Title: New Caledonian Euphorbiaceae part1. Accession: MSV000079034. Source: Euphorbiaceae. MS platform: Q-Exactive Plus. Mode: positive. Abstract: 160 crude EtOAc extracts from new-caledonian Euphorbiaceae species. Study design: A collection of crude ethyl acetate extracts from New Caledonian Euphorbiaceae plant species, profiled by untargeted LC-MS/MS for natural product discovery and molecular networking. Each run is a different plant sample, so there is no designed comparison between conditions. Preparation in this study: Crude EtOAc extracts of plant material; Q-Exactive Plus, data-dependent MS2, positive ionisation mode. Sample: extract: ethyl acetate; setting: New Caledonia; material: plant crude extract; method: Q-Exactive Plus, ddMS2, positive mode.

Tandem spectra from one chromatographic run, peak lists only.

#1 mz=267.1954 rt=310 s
10-100%: 71.086 99.081 133.102 149.096 151.112 183.117 197.133 211.148. 0-10%: 81.070 83.086 95.086 119.086 131.086 159.117.

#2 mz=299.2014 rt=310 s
10-100%: 95.086 109.102 123.081 147.081 159.081 159.117 173.096 173.132 187.148 197.133 215.143 257.190 271.206 299.201.

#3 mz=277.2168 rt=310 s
10-100%: 67.055 69.071 79.055 81.070 93.070 95.086 107.086 109.101 121.101 133.101 135.117 147.117 149.133 277.217.

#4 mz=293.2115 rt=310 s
10-100%: 95.050 151.112 293.211. 0-10%: 67.055 69.071 71.086 81.070 93.070 95.086 107.086 109.101 119.086 137.096 275.201.

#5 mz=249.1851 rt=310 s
10-100%: 71.086 99.081 149.096 151.112 167.107 249.186. 0-10%: 81.070 91.055 93.070 105.070 133.101 135.081 137.096 165.055.

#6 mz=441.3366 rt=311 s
10-100%: 81.070 95.086 107.086 109.102 119.086 121.102 123.117 133.101 135.117 137.133 147.117 149.133 187.149 215.143.

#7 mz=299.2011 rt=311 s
10-100%: 69.071 95.086 107.086 109.102 159.081 159.117 173.096 173.132 174.100 187.148 197.133 215.143 271.206 299.201.

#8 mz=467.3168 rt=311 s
10-100%: 95.086 107.086 109.102 119.086 121.102 133.102 145.101 147.117 159.117 161.133 173.133 251.180 269.190 403.301.

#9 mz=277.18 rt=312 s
10-100%: 67.055 79.055 81.071 93.071 95.086 107.086 111.045 121.102 135.117 137.060 149.133. 0-10%: 69.071 109.102 147.117.

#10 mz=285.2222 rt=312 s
10-100%: 93.070 95.086 107.086 109.102 119.086 121.101 133.101 147.117 159.117 173.133 185.133 211.148 267.211 285.222.

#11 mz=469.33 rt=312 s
10-100%: 95.086 107.086 109.102 119.086 121.101 133.101 159.117 161.133 175.148 201.164 203.144 203.180 219.174 249.149.

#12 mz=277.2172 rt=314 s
10-100%: 67.055 69.071 79.055 81.071 93.070 95.086 107.086 109.102 121.102 133.101 135.117 137.060 149.133 277.216.

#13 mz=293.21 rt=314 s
10-100%: 55.055 67.055 79.055 81.071 93.070 95.050 95.086 107.086 121.102 149.096 151.112 163.112 165.128 293.212.

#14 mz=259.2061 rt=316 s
10-100%: 105.071 117.070 131.086 133.102 143.086 145.102 157.102 159.117 171.117 173.133 185.133 199.149 201.164 259.206.

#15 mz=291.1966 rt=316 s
10-100%: 57.034 67.055 79.055 81.071 91.055 93.071 95.050 95.086 105.071 109.065 117.070 119.086 131.086 145.102.

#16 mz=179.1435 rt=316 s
10-100%: 55.055 67.055 69.071 81.071 83.086 93.071 95.086 97.065 105.070 109.102 119.086 121.102 161.133 179.143.

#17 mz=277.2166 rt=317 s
10-100%: 55.055 67.055 69.071 79.055 81.071 83.086 93.070 95.086 107.086 109.101 121.102 133.101 135.117 149.133.

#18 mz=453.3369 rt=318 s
10-100%: 95.086 107.086 109.102 119.086 121.102 133.101 135.117 147.117 161.133 173.133 175.148 187.148 189.164 201.164.

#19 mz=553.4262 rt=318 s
10-100%: 67.055 69.070 81.070 93.070 95.086 107.086 109.102 119.086 133.101 145.101 157.101 159.117 171.117 185.133.

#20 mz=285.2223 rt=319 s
10-100%: 95.086 107.086 109.101 119.086 121.065 121.101 133.101 145.101 173.133 187.148 189.164 201.164 267.211 285.221.

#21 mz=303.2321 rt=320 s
10-100%: 81.071 95.086 107.086 109.102 121.065 133.102 145.102 147.117 173.133 187.148 189.128 189.164 229.159 303.232.

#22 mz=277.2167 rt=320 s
10-100%: 55.055 67.055 69.070 79.055 81.070 83.086 93.070 95.086 107.086 109.101 121.101 133.101 135.117 149.132.

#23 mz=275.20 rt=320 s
10-100%: 55.055 69.070 81.070 83.086 91.055 93.070 95.086 105.070 107.086 119.086 133.101 147.117 161.132 275.200.

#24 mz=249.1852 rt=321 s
10-100%: 67.055 81.070 91.055 93.070 105.070 119.086 121.102 133.101 137.096 147.081 147.117 165.091 203.180 204.183.

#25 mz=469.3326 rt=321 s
10-100%: 95.086 107.086 109.102 119.086 121.102 161.133 175.149 177.128 187.149 189.164 191.144 203.143 249.149 469.328.

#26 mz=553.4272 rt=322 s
10-100%: 67.055 81.071 95.086 107.086 109.102 119.086 121.102 131.086 133.102 145.102 157.102 159.118 171.117 185.133.

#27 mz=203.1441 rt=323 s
10-100%: 95.086 105.071 119.086 133.102 143.086 147.117 157.102 159.117 185.133 203.144. 0-10%: 91.055 119.050 144.089 145.102.

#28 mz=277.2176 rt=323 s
10-100%: 67.055 69.071 79.055 81.071 93.071 95.086 107.086 109.102 121.102 133.101 135.117 147.117 149.133 277.217.

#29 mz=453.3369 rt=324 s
10-100%: 81.071 95.086 107.086 109.102 119.086 121.102 133.102 135.117 145.102 159.117 175.148 187.149 189.164 201.164.

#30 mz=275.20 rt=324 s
10-100%: 67.055 81.071 91.055 93.070 95.086 105.070 107.086 119.086 131.086 133.102 145.102 147.117 159.117 275.201.

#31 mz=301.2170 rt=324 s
10-100%: 121.065 131.086 137.097 145.102 159.118 189.128 199.149 203.144 227.144 243.175 245.154 265.196 283.207 301.217.

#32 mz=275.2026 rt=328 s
10-100%: 81.070 91.054 93.070 95.085 105.070 107.085 119.085 131.085 133.101 145.101 147.116 159.116 219.173 275.199.

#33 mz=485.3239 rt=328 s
10-100%: 95.085 119.085 121.101 133.101 149.132 173.132 175.147 187.148 189.163 203.142 221.152 421.309 467.315 485.324.

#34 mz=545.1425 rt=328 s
10-100%: 414.070 427.079 429.098 441.097 444.081 445.089 456.081 459.106 460.109 470.098 471.106 487.101 488.104. 0-10%: 545.140.

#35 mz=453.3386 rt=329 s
10-100%: 95.087 107.087 119.087 121.102 133.102 135.118 145.102 147.118 159.118 161.134 175.150 187.150 189.165 201.165.

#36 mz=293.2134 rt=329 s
10-100%: 57.035 67.055 69.071 79.055 81.071 93.071 95.087 105.071 107.087 119.087 121.102 133.102 219.176 293.215.

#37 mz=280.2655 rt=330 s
10-100%: 55.055 57.071 67.055 69.071 71.087 81.071 83.087 93.071 95.087 97.102 109.102 121.102 123.118 133.102.

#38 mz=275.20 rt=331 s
10-100%: 55.055 67.055 81.071 91.055 93.071 95.086 105.071 107.087 119.087 133.102 145.102 147.118 159.118 275.202.

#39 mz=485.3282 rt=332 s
10-100%: 95.086 107.086 109.102 119.086 121.102 133.102 175.149 177.164 187.149 203.144 221.155 421.313 439.324 485.329.

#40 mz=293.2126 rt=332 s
10-100%: 55.055 67.055 79.055 81.071 93.071 95.050 95.086 97.102 105.071 107.086 119.086 125.097 149.097 275.202.

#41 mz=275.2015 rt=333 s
10-100%: 55.055 67.055 79.055 81.071 91.055 93.071 105.071 107.086 109.102 119.086 133.102 147.117 149.097 275.201.

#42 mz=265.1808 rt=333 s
10-100%: 95.086 194.094 265.180. 0-10%: 67.055 69.071 81.071 93.071 101.024 107.086 109.102 121.102 163.076 167.071 177.092.

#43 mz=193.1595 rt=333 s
10-100%: 69.071 93.071 95.050 95.086 105.071 107.086 109.065 109.102 119.086 123.117 133.102 135.117 175.149 193.159.

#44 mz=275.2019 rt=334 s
10-100%: 67.055 79.055 81.071 91.055 93.071 95.086 105.071 107.086 109.102 119.086 133.102 147.117 149.097 275.202.

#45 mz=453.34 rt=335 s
10-100%: 81.071 95.087 107.087 109.102 119.087 121.102 133.102 145.102 173.134 175.149 187.150 189.165 201.165 205.160.

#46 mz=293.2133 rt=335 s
10-100%: 57.070 67.055 79.054 81.070 85.065 93.070 95.086 97.065 105.070 107.085 119.085 149.096 151.111 191.142.

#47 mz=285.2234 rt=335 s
10-100%: 69.070 95.086 107.085 109.101 119.085 121.101 133.101 145.101 147.116 173.132 187.147 243.209 267.210 285.220.

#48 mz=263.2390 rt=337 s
10-100%: 57.071 67.055 69.071 81.071 83.087 93.071 95.086 107.086 109.102 121.102 123.118 133.102 245.228 263.238.

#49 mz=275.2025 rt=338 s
10-100%: 67.055 79.055 81.071 91.055 93.071 95.087 105.071 107.086 119.086 133.102 147.118 159.118 161.097 275.202.

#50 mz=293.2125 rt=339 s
10-100%: 67.055 71.087 79.055 81.071 91.055 93.071 95.087 99.081 105.071 107.086 133.102 151.113 161.097 177.128.

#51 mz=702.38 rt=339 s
10-100%: 539.322 540.326 702.379. 0-10%: 185.043 347.097 541.329.

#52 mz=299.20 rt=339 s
10-100%: 81.071 147.081 161.097 187.113 199.113 201.128 299.202. 0-10%: 99.081 148.084 173.097 202.131 215.143 225.128 241.160.

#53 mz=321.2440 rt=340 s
10-100%: 57.071 85.066 151.112. 0-10%: 63.918 81.071 95.086 105.071 107.086 119.086 121.102 145.102 152.116 219.175 303.233.

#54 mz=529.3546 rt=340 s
10-100%: 63.947 63.951 95.086 107.086 119.086 133.102 135.117 173.133 175.149 187.148 189.164 451.323 511.347 529.356.

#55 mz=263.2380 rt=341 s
10-100%: 67.055 69.071 81.071 93.071 95.087 107.086 109.102 119.086 121.102 123.118 133.102 147.118 245.228 263.239.

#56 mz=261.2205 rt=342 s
10-100%: 67.055 79.055 81.070 93.070 95.086 107.086 121.101 131.085 135.116 145.101 147.116 149.132 243.210 261.220.

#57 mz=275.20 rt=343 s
10-100%: 67.055 79.054 81.070 91.054 93.070 95.086 105.070 107.085 119.085 133.101 145.101 147.116 149.096 275.199.

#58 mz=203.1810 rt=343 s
10-100%: 69.071 81.071 93.071 95.087 105.071 107.087 109.102 119.087 121.102 133.102 147.118 161.134 175.149 203.181.

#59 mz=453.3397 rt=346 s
10-100%: 81.071 95.086 107.087 109.102 119.086 121.102 133.102 161.134 173.134 175.149 187.149 201.165 217.160 453.343.

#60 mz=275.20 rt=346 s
10-100%: 67.055 79.055 81.071 91.055 93.071 95.087 105.071 107.086 119.086 133.102 145.102 147.118 149.097 275.202.
